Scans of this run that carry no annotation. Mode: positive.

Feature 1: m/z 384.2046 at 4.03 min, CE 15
352.172 100
337.149 58
327.127 67
310.985 72
284.060 62
281.062 85
256.178 70
207.032 55
205.016 75
197.141 72
183.011 55
145.064 70
141.040 62
137.046 53

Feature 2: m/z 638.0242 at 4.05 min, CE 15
638.019 48
614.369 59
613.872 59
613.365 56
544.317 48
543.327 100
486.304 87
276.164 43
232.092 96
214.081 79
175.121 73
158.092 57
155.081 44
145.062 69

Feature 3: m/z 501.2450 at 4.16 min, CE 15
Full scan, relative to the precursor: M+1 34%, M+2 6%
501.251 42
374.160 20
374.153 35
307.129 100
307.120 40
281.093 22
265.040 22
211.119 22
197.092 37
156.090 23
148.005 23
135.118 46
126.972 21
123.010 30

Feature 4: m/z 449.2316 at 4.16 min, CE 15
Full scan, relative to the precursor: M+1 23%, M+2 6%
301.183 34
277.179 100
277.169 33
275.158 40
259.137 34
249.103 54
228.063 33
203.106 46
199.021 36
192.105 33
180.109 49
179.037 56
134.099 36
110.054 32

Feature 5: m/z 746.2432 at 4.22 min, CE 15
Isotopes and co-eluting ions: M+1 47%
572.317 40
528.274 49
401.088 41
383.082 76
357.324 53
315.131 100
315.125 67
302.107 41
301.145 67
301.133 50
297.074 40
293.152 65
293.144 51
173.031 39

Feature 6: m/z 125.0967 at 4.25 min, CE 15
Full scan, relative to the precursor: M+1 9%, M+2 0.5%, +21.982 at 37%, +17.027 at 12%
122.812 100

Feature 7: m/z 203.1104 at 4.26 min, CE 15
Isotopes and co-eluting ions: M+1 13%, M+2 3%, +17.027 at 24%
196.817 26
190.093 39
176.033 46
168.845 24
159.096 39
150.033 100
142.983 27
142.968 26
135.822 20
130.068 55
124.010 52
124.006 44
115.054 32
107.048 38

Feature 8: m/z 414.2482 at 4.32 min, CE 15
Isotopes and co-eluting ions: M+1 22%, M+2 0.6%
414.247 100
382.246 19
352.434 23
302.843 17
295.161 17
291.164 19
280.702 17
175.110 17
171.116 24
147.117 27
136.086 18
131.086 21
119.087 17
105.069 27

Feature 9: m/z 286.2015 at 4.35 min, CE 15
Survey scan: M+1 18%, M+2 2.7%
286.198 48
217.979 46
209.872 100
208.941 38
192.874 37
183.882 68
181.929 59
181.060 42
171.119 54
170.976 43
153.023 58
140.063 42
137.044 72
131.075 43

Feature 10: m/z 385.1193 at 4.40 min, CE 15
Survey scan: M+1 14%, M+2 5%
309.120 91
286.860 57
209.159 65
192.036 100
189.021 56
188.045 54
159.083 67
148.090 67
137.097 65
135.120 56
124.021 57
115.052 76
108.079 57
107.087 61

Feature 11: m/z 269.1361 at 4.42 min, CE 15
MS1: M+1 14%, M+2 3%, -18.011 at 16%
220.891 59
214.957 59
211.867 62
197.087 96
183.039 61
171.028 59
166.932 84
149.904 75
139.867 88
134.976 100
132.998 64
130.050 84
128.062 92
123.979 66

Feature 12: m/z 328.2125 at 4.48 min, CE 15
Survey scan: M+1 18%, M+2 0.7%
311.826 7
249.849 9
246.152 8
245.893 20
232.830 7
230.881 11
228.886 8
227.885 25
210.873 23
209.901 7
209.874 100
203.081 7
191.000 12
105.069 10

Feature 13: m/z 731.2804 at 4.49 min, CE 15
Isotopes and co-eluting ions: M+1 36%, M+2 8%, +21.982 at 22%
726.089 56
580.197 55
576.777 76
557.298 71
538.973 60
515.040 55
515.014 61
485.224 53
432.182 100
378.111 52
376.096 71
193.120 76
192.896 60
129.105 58

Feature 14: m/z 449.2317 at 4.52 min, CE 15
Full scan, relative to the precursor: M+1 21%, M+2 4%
449.230 100
419.515 14
365.265 12
356.411 11
343.808 12
277.179 14
276.169 12
275.162 16
231.038 10
204.107 13
203.898 10
130.088 14
125.096 10
115.057 15

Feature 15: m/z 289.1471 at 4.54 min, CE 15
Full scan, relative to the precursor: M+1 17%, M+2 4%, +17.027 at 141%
274.009 54
241.902 46
227.987 49
209.872 46
206.996 51
198.001 74
147.118 86
147.010 69
145.104 52
145.068 51
131.087 46
129.071 91
119.088 100
107.087 71

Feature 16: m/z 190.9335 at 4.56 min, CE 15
189.068 48
160.077 55
159.021 73
157.101 77
152.062 61
138.065 87
132.907 81
129.070 52
113.950 55
111.982 100
107.052 74

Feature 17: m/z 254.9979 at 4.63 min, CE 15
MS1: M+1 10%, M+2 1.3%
216.948 35
213.970 39
203.107 32
198.933 89
198.925 49
180.922 76
145.101 31
133.915 51
132.906 90
132.084 43
129.070 100
128.058 41
120.956 43
104.064 50

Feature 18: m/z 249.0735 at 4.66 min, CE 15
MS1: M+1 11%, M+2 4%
234.121 9
206.118 7
199.237 7
184.124 9
167.921 44
167.081 11
158.134 11
151.920 8
150.914 22
149.907 100
133.985 7
133.913 11
132.904 42
130.909 8

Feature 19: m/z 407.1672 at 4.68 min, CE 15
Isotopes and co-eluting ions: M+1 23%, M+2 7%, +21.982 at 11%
391.142 69
381.155 61
291.865 78
237.861 61
233.111 63
219.013 76
199.022 69
191.139 82
180.049 61
165.022 61
133.099 100
129.873 76
126.013 76
119.089 63

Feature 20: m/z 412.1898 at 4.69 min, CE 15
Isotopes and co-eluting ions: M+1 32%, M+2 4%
325.818 51
285.033 54
273.805 67
269.094 64
238.112 70
237.159 72
237.109 55
221.082 55
217.979 100
188.025 48
166.086 77
148.077 67
122.097 64
119.017 48

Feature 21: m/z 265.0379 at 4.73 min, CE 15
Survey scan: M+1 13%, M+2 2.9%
259.068 69
221.049 52
190.901 84
187.046 76
177.095 71
174.980 55
174.064 72
171.975 53
165.092 100
151.922 90
149.034 52
132.904 79
123.962 59
119.019 88

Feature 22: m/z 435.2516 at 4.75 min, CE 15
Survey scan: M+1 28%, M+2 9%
435.257 15
355.114 15
355.105 17
354.100 23
353.097 100
339.086 19
324.012 15
323.085 16
279.060 19
270.079 21
269.014 12
262.112 12
217.058 12
163.834 15

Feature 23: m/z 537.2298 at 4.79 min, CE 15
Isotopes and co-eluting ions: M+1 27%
537.228 2
436.678 2
363.204 7
362.201 23
361.199 100
346.885 1
344.188 5
344.175 2
343.187 41
342.919 2
289.152 1
251.797 2
217.086 2
155.056 2

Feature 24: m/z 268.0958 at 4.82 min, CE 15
238.174 65
221.050 56
206.935 67
192.908 50
186.924 40
185.933 55
185.927 48
176.991 64
175.965 40
169.052 42
158.098 47
153.022 52
149.909 100
132.904 64

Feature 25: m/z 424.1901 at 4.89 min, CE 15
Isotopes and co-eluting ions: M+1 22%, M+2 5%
389.806 4
299.105 10
194.106 10
194.066 4
181.108 5
180.102 100
177.106 5
166.068 6
151.093 4
151.041 5
140.067 6
132.083 4
121.089 6
108.082 11

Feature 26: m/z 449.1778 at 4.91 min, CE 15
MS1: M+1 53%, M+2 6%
449.178 100
276.158 7
275.145 3
274.152 3
274.144 17
250.788 3
189.056 11
152.107 6
149.062 3
147.043 4
124.144 3
123.044 4
115.055 7
108.996 3

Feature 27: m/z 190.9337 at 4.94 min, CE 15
165.071 89
155.087 25
152.073 42
140.051 27
132.903 25
131.087 100
130.078 42
124.008 51
120.996 45
116.057 67
111.946 36
107.958 38
104.960 69

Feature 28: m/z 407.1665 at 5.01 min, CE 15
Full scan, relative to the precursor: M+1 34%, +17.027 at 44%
394.083 34
371.962 33
371.102 34
368.073 34
329.112 28
321.096 47
234.896 31
233.154 100
232.138 79
231.138 80
214.128 43
164.983 29
137.094 30
102.079 33

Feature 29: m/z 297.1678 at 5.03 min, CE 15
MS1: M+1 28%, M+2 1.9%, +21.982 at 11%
289.794 100
225.021 64
214.924 60
213.082 80
207.063 58
204.092 73
195.067 64
176.071 76
173.920 96
169.065 85
149.908 56
124.971 67
121.067 69
107.050 73

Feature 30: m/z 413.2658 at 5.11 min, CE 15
413.268 100
397.152 25
354.053 57
300.959 27
295.036 29
267.844 33
205.864 27
203.183 28
195.097 32
178.908 25
173.984 27
173.975 55
135.080 30
110.979 45

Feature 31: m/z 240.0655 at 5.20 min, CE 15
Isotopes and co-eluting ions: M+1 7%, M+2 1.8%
236.863 100
228.115 98
201.957 55
198.020 66
173.028 55
161.962 59
158.086 64
153.068 85
149.003 57
147.113 81
142.910 60
134.900 83
132.993 64
118.947 72

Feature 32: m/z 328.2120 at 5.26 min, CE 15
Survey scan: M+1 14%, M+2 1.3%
315.058 14
301.864 19
267.976 16
245.892 11
227.889 11
218.024 11
217.847 12
211.872 27
210.873 31
209.874 100
206.869 15
162.004 11
125.097 33
124.993 12

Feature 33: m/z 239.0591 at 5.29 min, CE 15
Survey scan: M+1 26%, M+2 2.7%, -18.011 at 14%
202.078 53
187.007 51
182.108 56
171.041 56
156.830 51
152.989 91
151.041 66
148.966 84
134.104 51
133.911 82
132.024 55
131.074 60
128.062 51
126.971 100

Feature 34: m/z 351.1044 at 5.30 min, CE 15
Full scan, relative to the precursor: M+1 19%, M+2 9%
342.923 61
306.106 61
276.138 100
274.971 94
263.044 82
254.887 69
249.881 65
247.013 73
247.003 76
232.077 92
216.897 78
210.024 67
187.006 63
133.985 60

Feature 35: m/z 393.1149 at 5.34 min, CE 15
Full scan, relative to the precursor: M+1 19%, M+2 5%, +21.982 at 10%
334.085 35
297.168 34
296.327 35
269.027 36
244.023 45
238.029 48
228.043 33
196.994 100
192.148 53
179.074 48
170.058 64
153.074 35
146.027 66
142.062 41

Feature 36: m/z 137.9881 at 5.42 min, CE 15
123.010 100
104.513 71

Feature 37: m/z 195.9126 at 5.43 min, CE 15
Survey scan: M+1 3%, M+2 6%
159.072 35
156.098 31
148.932 46
145.105 50
136.075 50
121.076 69
120.954 31
117.937 100
113.962 79
111.015 48
109.086 31
108.997 31
108.089 29
108.081 33

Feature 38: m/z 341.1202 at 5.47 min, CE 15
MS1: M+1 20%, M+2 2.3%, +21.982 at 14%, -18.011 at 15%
327.171 100
261.068 30
246.959 32
241.120 30
238.886 51
237.081 25
235.928 27
221.082 28
195.032 30
189.969 56
181.088 28
172.021 25
170.091 30
137.042 27

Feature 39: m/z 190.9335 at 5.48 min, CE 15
178.077 33
162.096 37
142.078 28
135.046 100
132.904 26
122.970 30
119.019 37
112.993 28
111.981 68
108.082 46
107.051 93
105.069 56
105.002 53

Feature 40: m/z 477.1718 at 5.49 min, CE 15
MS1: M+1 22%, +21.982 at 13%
440.105 100
422.091 48
404.082 15
404.075 21
345.203 15
303.150 29
256.746 19
224.066 14
190.982 14
186.976 12
176.028 15
175.047 13
165.078 17
147.998 17

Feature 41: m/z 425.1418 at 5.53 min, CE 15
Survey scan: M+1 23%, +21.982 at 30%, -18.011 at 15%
392.113 65
379.208 54
310.108 65
264.796 58
260.028 100
259.120 61
254.085 65
249.148 53
249.116 71
249.109 55
209.086 98
199.936 81
185.019 53
120.958 54

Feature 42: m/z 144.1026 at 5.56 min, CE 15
144.099 100
103.956 67

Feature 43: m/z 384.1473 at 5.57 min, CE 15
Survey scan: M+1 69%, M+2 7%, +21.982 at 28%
343.170 54
343.136 57
260.906 49
234.083 58
224.994 49
220.890 57
218.127 78
165.094 52
165.086 100
158.080 51
156.993 52
147.019 57
137.098 100
126.024 57

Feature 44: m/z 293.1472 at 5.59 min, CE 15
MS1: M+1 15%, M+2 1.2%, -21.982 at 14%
293.147 100
279.162 13
276.121 18
258.959 21
254.127 13
248.258 11
218.786 15
200.178 11
198.881 16
172.087 10
163.054 16
151.048 13
145.852 14
122.991 17

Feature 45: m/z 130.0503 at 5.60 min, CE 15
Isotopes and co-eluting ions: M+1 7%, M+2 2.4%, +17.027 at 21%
113.962 100

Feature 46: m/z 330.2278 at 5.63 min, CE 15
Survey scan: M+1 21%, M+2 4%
330.231 51
314.182 60
268.182 72
265.106 52
260.084 78
253.961 57
252.063 100
211.078 52
204.073 51
195.072 58
178.085 63
167.086 71
161.132 57
158.043 54

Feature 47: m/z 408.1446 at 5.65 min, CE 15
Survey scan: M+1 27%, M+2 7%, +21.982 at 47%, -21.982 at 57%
408.140 49
397.458 12
346.805 14
313.110 13
262.063 15
256.060 19
235.128 19
207.201 13
171.205 44
165.938 11
165.091 91
162.196 13
148.004 100
137.096 16

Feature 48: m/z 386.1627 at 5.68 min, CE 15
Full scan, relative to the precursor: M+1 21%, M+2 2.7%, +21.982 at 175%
351.791 42
338.857 41
327.016 37
311.014 34
291.108 30
283.031 30
263.092 29
234.083 31
213.144 29
206.040 52
179.111 37
173.065 36
166.097 65
165.090 100

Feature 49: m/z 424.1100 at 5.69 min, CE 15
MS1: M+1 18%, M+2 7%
400.260 58
352.094 46
339.094 44
290.734 62
271.025 59
260.031 41
251.126 50
233.101 44
233.084 100
230.290 43
191.105 63
189.042 47
165.055 41
106.079 49

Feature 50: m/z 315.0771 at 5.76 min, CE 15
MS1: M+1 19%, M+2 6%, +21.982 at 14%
309.184 5
233.103 6
219.000 5
205.018 9
197.131 5
186.021 42
165.068 6
159.116 8
158.108 6
143.868 5
131.069 16
131.015 5
130.066 100
126.041 5

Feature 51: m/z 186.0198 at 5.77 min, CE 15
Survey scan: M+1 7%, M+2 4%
171.108 58
170.804 61
142.067 81
136.905 97
132.054 71
127.054 61
126.039 86
120.083 77
120.020 58
119.050 77
119.024 87
106.005 100
104.057 68
102.091 66

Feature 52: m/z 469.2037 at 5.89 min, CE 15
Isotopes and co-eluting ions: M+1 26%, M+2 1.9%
469.201 5
297.164 7
295.227 5
295.186 10
295.137 8
294.174 14
293.172 100
249.118 5
247.105 5
180.102 5
165.092 24
121.102 5
119.087 5
109.101 5

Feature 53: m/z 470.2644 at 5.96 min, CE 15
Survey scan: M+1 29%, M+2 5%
470.265 9
346.176 3
345.180 11
319.156 2
277.144 4
261.147 10
259.140 2
243.140 4
217.120 4
166.095 3
166.087 2
165.091 100
137.096 7
109.101 3

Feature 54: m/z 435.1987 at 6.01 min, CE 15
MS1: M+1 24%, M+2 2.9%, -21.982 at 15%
324.183 6
305.104 8
263.182 4
262.180 35
243.138 5
203.107 4
175.078 5
168.138 4
166.095 9
165.091 100
141.019 4
137.097 17
119.088 3
112.076 4

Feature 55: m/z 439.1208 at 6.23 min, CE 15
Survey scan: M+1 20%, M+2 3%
264.096 4
263.088 28
244.139 9
178.133 5
176.080 4
175.111 4
167.098 8
166.094 55
165.091 100
149.094 4
138.100 11
137.096 12
135.080 5
119.085 5

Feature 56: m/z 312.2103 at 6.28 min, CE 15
312.213 100
305.843 21
264.930 26
253.143 26
251.177 20
229.159 28
186.105 32
184.116 22
145.064 21
144.104 34
144.099 34
130.053 23
122.105 24
107.086 23

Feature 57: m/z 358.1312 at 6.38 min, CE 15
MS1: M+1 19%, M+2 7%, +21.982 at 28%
277.115 95
275.096 82
248.117 59
211.029 85
201.058 71
194.079 79
189.062 56
177.006 56
171.088 56
161.064 100
149.060 66
123.042 79
115.053 73
112.075 72

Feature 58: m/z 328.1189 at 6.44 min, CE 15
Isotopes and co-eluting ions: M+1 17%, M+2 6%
285.033 35
243.133 32
239.183 66
239.177 30
226.899 29
215.040 100
213.060 61
209.110 31
187.046 33
184.122 38
181.164 38
149.135 52
147.115 32
135.079 52

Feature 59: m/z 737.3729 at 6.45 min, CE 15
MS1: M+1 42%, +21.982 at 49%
561.338 4
306.188 18
305.186 85
287.202 4
246.169 4
245.164 20
181.105 5
180.102 100
168.105 5
166.087 10
138.092 9
124.077 8
110.097 4
108.080 6

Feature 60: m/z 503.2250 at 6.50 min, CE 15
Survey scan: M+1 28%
487.264 9
486.254 30
485.250 100
450.234 10
373.226 8
371.179 11
352.853 8
331.223 20
331.117 9
330.211 20
329.210 25
327.154 10
189.129 8
180.104 9

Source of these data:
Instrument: Waters SYNAPT G2-S
